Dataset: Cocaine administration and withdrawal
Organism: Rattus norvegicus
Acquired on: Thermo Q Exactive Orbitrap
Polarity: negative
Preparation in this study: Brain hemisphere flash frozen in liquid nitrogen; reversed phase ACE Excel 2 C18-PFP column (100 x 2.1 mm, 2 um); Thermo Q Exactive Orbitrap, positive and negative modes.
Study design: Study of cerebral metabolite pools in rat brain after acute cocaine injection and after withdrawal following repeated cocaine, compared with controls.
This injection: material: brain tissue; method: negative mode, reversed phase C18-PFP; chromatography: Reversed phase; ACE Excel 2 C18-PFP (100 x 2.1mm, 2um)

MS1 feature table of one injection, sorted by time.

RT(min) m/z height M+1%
5.81 967.8 1.0e4 -
5.81 945.6 9.6e3 -
5.81 838.1 9.5e3 -
5.81 379.3 8.1e3 -
5.81 933.2 7.1e3 -
5.81 749.8 6.5e3 -
5.81 308.4 6.4e3 -
5.81 755.7 6.3e3 -
5.81 677.7 6.2e3 -
5.81 434.5 5.7e3 -
5.82 394.2 3.5e4 -
5.82 393.3 1.9e4 -
5.82 928.4 1.4e4 -
5.82 227.3 1.3e4 -
5.82 922.4 1.2e4 -
5.82 371.1 1.0e4 -
5.82 678.7 8.9e3 -
5.82 949.8 8.4e3 -
5.82 870.8 2.3e4 -
5.82 883.9 2.0e4 -
5.82 395.6 1.7e4 -
5.82 282.4 1.6e4 -
5.82 942.1 1.6e4 -
5.82 443.4 1.1e4 -
5.82 939.1 1.1e4 -
5.82 556.2 1.0e4 -
5.82 441.4 9.6e3 39
5.82 683.5 7.5e3 -
5.83 690.0 1.9e4 -
5.83 824.0 1.9e4 -
5.83 826.1 1.3e4 -
5.83 396.3 9.6e3 -
5.83 341.3 8.4e3 -
5.83 397.3 7.4e3 -
5.83 639.6 5.6e3 -
5.83 651.6 5.6e3 -
5.84 792.6 2.2e4 44
5.84 821.4 1.6e4 -
5.84 955.6 1.5e4 -
5.84 941.1 1.3e4 -
5.84 865.3 1.1e4 -
5.84 753.3 8.9e3 -
5.85 971.7 1.9e4 -
5.85 929.5 1.7e4 -
5.85 931.6 1.7e4 -
5.85 854.5 1.3e4 -
5.85 879.7 1.2e4 -
5.85 923.2 1.2e4 -
5.85 819.9 9.7e3 -
5.85 787.4 8.9e3 -
5.85 962.5 7.8e3 -
5.85 842.0 7.3e3 -
5.85 750.7 7.2e3 -
5.86 205.0 3.7e4 -
5.86 915.9 3.1e4 -
5.86 672.7 2.3e4 -
5.86 279.3 2.2e4 -
5.86 966.0 1.5e4 -
5.86 287.3 1.2e4 -
5.86 948.5 1.0e4 -
5.86 145.0 1.0e4 -
5.86 243.1 9.8e3 -
5.86 167.0 9.5e3 -
5.86 181.1 9.3e3 -
5.86 203.1 8.9e3 -
5.86 165.0 6.6e3 -
5.86 239.2 6.6e3 -
5.86 233.2 6.4e3 -
5.86 507.6 6.4e3 -
5.86 950.2 6.2e3 -
5.86 189.1 6.1e3 -
5.86 429.1 6.0e3 -
5.87 689.5 2.6e4 -
5.87 759.0 2.6e4 -
5.87 957.0 2.5e4 -
5.87 904.3 2.0e4 -
5.87 880.3 1.7e4 -
5.87 982.2 1.5e4 66
5.87 631.7 1.4e4 -
5.87 953.5 1.3e4 -
5.87 946.5 1.0e4 -
5.87 987.3 8.9e3 -
5.87 786.6 8.7e3 -
5.87 994.7 8.1e3 -
5.87 838.6 7.5e3 -
5.87 187.1 7.2e3 -
5.87 867.0 6.7e3 -
5.87 669.3 6.1e3 -
5.87 400.3 3.5e4 -
5.87 914.1 3.1e4 -
5.87 687.7 1.9e4 -
5.87 844.6 1.6e4 -
5.87 638.6 1.6e4 -
5.87 958.6 1.5e4 -
5.87 679.6 1.3e4 -
5.87 89.0 1.3e4 -
5.87 909.5 1.3e4 -
5.87 821.0 1.1e4 -
5.87 675.9 1.0e4 -
5.87 985.4 8.5e3 -
5.87 948.1 8.5e3 -
5.87 711.6 7.1e3 -
5.87 990.5 5.6e3 -
5.88 871.6 3.3e4 -
5.88 917.2 3.0e4 -
5.88 731.0 1.4e4 -
5.88 671.7 1.1e4 -
5.88 651.9 9.5e3 -
5.88 85.0 8.7e3 -
5.88 951.3 7.7e3 -
5.88 402.4 7.0e3 -
5.88 794.7 6.5e3 -
5.88 406.7 6.3e3 -
5.88 841.6 5.5e3 -
5.89 863.3 3.3e4 -
5.89 898.2 2.3e4 -
5.89 596.0 2.2e4 50
5.89 658.7 1.8e4 -
5.89 924.5 1.6e4 -
5.89 937.5 1.5e4 -
5.89 977.7 1.1e4 -
5.89 651.0 1.0e4 -
5.89 93.0 1.0e4 -
5.89 879.0 9.7e3 -
5.89 928.8 9.5e3 -
5.89 466.6 8.1e3 -
5.89 448.5 7.3e3 -
5.89 788.4 7.1e3 -
5.89 802.0 6.4e3 -
5.89 385.2 6.0e3 -
5.89 368.4 2.7e4 -
5.89 912.5 1.7e4 -
5.89 690.6 1.7e4 -
5.89 825.6 1.6e4 -
5.89 706.7 1.6e4 -
5.89 870.4 1.5e4 -
5.89 866.1 1.3e4 -
5.89 954.5 8.3e3 -
5.89 348.4 7.6e3 -
5.90 582.2 2.5e4 35
5.90 913.9 2.4e4 -
5.90 377.1 1.7e4 -
5.90 545.5 1.3e4 -
5.90 369.5 1.3e4 -
5.90 713.4 9.9e3 -
5.90 520.7 8.5e3 -
5.90 581.6 6.1e3 -
5.90 605.8 6.1e3 -
5.90 599.6 6.1e3 -
5.90 772.2 5.7e3 -
5.91 894.7 3.5e4 -
5.91 918.8 2.0e4 70
5.91 881.2 1.7e4 -
5.91 944.0 1.6e4 -
5.91 980.0 1.4e4 -
5.91 686.9 1.2e4 -
5.91 382.3 1.2e4 -
5.91 960.3 1.1e4 -
5.91 908.1 9.5e3 -
5.91 757.0 8.2e3 -
5.91 966.9 7.9e3 -
5.91 732.2 7.4e3 -
5.91 637.4 6.6e3 -
5.92 337.4 3.3e4 23
5.92 409.3 2.9e4 -
5.92 926.2 2.6e4 -
5.92 970.8 2.3e4 -
5.92 941.7 1.8e4 -
5.92 685.6 1.7e4 -
5.92 213.1 1.7e4 -
5.92 923.2 1.4e4 -
5.92 691.2 1.3e4 -
5.92 667.5 1.3e4 -
5.92 758.6 1.2e4 -
5.92 932.0 1.2e4 -
5.92 683.9 8.0e3 -
5.92 563.7 8.0e3 -
5.92 746.1 7.0e3 -
5.92 341.3 6.7e3 -
5.92 999.1 6.1e3 -
5.92 652.7 6.1e3 -
5.92 867.5 5.6e3 -
5.92 956.7 3.7e4 68
5.92 570.0 3.5e4 17
5.92 845.7 3.2e4 -
5.92 899.2 3.1e4 -
5.92 726.7 3.0e4 -
5.92 556.3 2.9e4 -
5.92 689.9 2.7e4 -
5.92 622.8 2.5e4 -
5.92 925.2 1.7e4 -
5.92 728.7 1.6e4 -
5.92 327.4 1.5e4 -
5.92 945.6 1.3e4 -
5.92 555.6 1.0e4 -
5.92 336.3 1.0e4 -
5.92 183.1 9.9e3 -
5.92 675.0 9.2e3 -
5.92 935.4 9.0e3 -
5.92 962.0 8.8e3 -
5.92 991.1 8.2e3 -
5.92 800.7 8.1e3 -
5.92 625.3 6.5e3 -
5.93 984.3 1.6e4 -
5.93 433.4 1.2e4 -
5.93 762.6 9.3e3 -
5.93 675.6 8.8e3 -
5.93 797.8 8.7e3 -
5.93 512.5 7.0e3 -
5.94 916.3 3.4e4 -
5.94 831.0 3.1e4 -
5.94 931.3 1.4e4 -
5.94 865.3 8.2e3 -
5.94 398.7 6.4e3 -
5.95 542.0 1.4e4 -
5.95 225.2 1.1e4 -
5.95 983.8 1.1e4 -
5.95 229.2 6.1e3 -
5.95 662.7 3.2e4 -
5.95 670.6 1.5e4 -
5.95 682.5 1.4e4 -
5.95 730.5 1.3e4 -
5.95 930.2 1.3e4 -
5.95 960.7 1.1e4 -
5.95 423.3 1.1e4 -
5.95 947.1 9.9e3 -
5.95 820.5 9.6e3 -
5.95 951.0 8.5e3 -
5.95 545.5 7.2e3 -
5.95 407.4 6.9e3 -
5.95 521.8 6.4e3 -
5.96 649.7 3.2e4 -
5.96 679.4 2.5e4 38
5.96 395.2 2.3e4 -
5.96 761.6 1.8e4 -
5.96 691.7 1.7e4 -
5.96 964.1 1.4e4 -
5.96 798.6 1.3e4 -
5.96 673.8 1.3e4 -
5.96 908.5 1.2e4 -
5.96 829.5 1.2e4 -
5.96 700.8 1.1e4 -
5.96 135.0 8.2e3 -
5.96 744.0 6.8e3 -
5.96 166.1 6.6e3 -
5.96 299.3 2.5e4 -
5.96 939.8 2.1e4 -
5.96 419.5 1.5e4 -
5.96 978.2 1.5e4 -
5.96 956.1 1.4e4 -
5.96 970.4 1.4e4 -
5.96 709.4 1.4e4 59
5.96 855.4 1.4e4 -
5.96 975.9 1.3e4 -
5.96 796.5 1.3e4 -
5.96 817.8 1.2e4 -
5.96 269.3 1.2e4 -
5.96 921.3 1.0e4 -
5.96 892.8 9.4e3 -
5.96 705.3 9.3e3 -
5.96 151.1 7.3e3 -
5.97 856.4 2.6e4 -
5.97 311.4 1.9e4 -
5.97 914.5 1.9e4 -
5.97 925.4 1.6e4 -
5.97 690.8 1.5e4 -
5.97 911.3 1.5e4 -
5.97 870.5 1.4e4 -
5.97 411.3 1.3e4 -
5.97 816.4 1.1e4 -
5.97 451.4 1.1e4 -
5.97 985.8 9.5e3 -
5.97 813.7 8.4e3 -
5.97 406.4 8.4e3 -
5.97 997.2 8.2e3 -
5.97 624.0 7.8e3 -
5.97 995.7 7.5e3 -
5.97 949.5 7.3e3 -
5.97 273.2 6.3e3 -
5.97 467.4 5.8e3 -
5.98 863.2 3.1e4 -
5.98 824.2 2.5e4 -
5.98 826.7 1.8e4 -
5.98 851.1 1.6e4 -
5.98 940.4 1.6e4 -
5.98 944.9 1.6e4 -
5.98 959.0 1.4e4 -
5.98 983.3 1.3e4 -
5.98 922.1 1.1e4 -
5.98 435.4 1.0e4 -
5.98 429.1 9.9e3 -
5.98 461.4 9.8e3 -
5.98 992.4 8.7e3 -
5.98 605.3 8.5e3 -
5.98 998.9 8.2e3 -
5.98 308.4 7.9e3 -
5.98 591.6 7.6e3 -
5.98 310.5 7.6e3 -
5.98 201.2 7.0e3 -
5.98 364.4 6.8e3 -
5.98 695.2 6.7e3 -
5.98 536.7 5.8e3 -
5.98 918.4 2.4e4 -
5.98 173.0 2.1e4 -
5.98 927.1 1.4e4 -
5.98 905.5 1.4e4 -
5.98 452.4 1.1e4 -
5.98 938.2 1.0e4 -
5.98 566.3 9.3e3 59
5.98 428.5 9.3e3 -
5.98 993.3 8.8e3 -
5.98 969.2 8.4e3 -
5.98 384.9 7.8e3 -
5.98 657.8 7.5e3 -
5.98 618.3 6.9e3 -
5.98 598.5 6.8e3 -
5.98 575.7 5.8e3 -
5.98 987.8 5.5e3 -
5.99 595.4 2.5e4 -
5.99 435.1 1.6e4 -
5.99 989.9 1.5e4 -
5.99 837.5 1.4e4 -
5.99 880.5 1.1e4 -
5.99 676.5 8.6e3 -
5.99 556.2 7.3e3 -
5.99 400.3 6.7e3 -
5.99 386.2 6.3e3 -
5.99 370.4 6.1e3 -
5.99 615.2 5.8e3 -
6.00 916.8 2.2e4 -
6.00 691.2 1.7e4 -
6.00 604.7 1.1e4 -
6.00 339.4 1.0e4 -
6.00 701.7 1.0e4 -
6.00 699.7 9.5e3 -
6.00 852.3 8.4e3 -
6.00 374.4 7.1e3 -
6.00 771.8 6.0e3 -
6.01 818.6 1.6e4 -
6.01 371.0 1.5e4 -
6.01 404.5 1.4e4 -
6.01 671.4 1.4e4 -
6.01 986.1 1.2e4 -
6.01 795.6 1.2e4 -
6.01 854.0 1.2e4 -
6.01 936.8 1.2e4 -
6.01 159.0 9.7e3 -
6.01 931.9 9.1e3 82
6.01 684.6 6.5e3 -
6.01 535.5 5.8e3 -
6.01 424.8 5.5e3 -
6.01 979.3 2.9e4 -
6.01 631.8 1.9e4 -
6.01 630.7 1.9e4 -
6.01 930.5 1.6e4 -
6.01 977.0 1.1e4 -
6.01 801.5 1.0e4 -
6.01 992.0 1.0e4 -
6.01 775.7 9.6e3 36
6.01 357.2 9.0e3 -
6.01 805.2 8.3e3 -
6.01 705.7 8.2e3 -
6.02 729.8 1.6e4 -
6.02 731.5 1.6e4 -
6.02 806.4 1.3e4 -
6.02 797.5 1.2e4 -
6.02 708.8 1.1e4 -
6.02 852.5 1.0e4 -
6.02 865.9 7.5e3 -
6.02 962.4 6.8e3 -
6.02 813.8 6.5e3 -
6.02 983.8 6.4e3 -
6.02 363.4 6.1e3 -
6.02 951.3 6.0e3 -
6.02 742.6 5.7e3 -
6.02 453.4 5.5e3 -
6.03 846.4 3.8e4 -
6.03 823.2 3.7e4 -
6.03 930.1 1.8e4 -
6.03 689.3 1.7e4 -
6.03 905.2 1.2e4 -
6.03 922.0 9.5e3 -
6.03 295.4 6.2e3 -
6.03 752.9 5.9e3 -
6.03 495.2 5.7e3 -
6.03 315.1 5.6e3 -
6.04 857.3 2.3e4 -
6.04 910.2 2.0e4 -
6.04 971.7 1.8e4 -
6.04 282.4 1.5e4 -
6.04 868.5 1.4e4 -
6.04 636.9 1.3e4 -
6.04 981.0 1.2e4 -
6.04 694.7 1.0e4 -
6.04 624.2 9.9e3 -
6.04 715.8 8.0e3 -
6.04 325.3 3.1e4 29
6.04 869.6 1.7e4 -
6.04 932.3 1.4e4 -
6.04 879.4 1.4e4 -
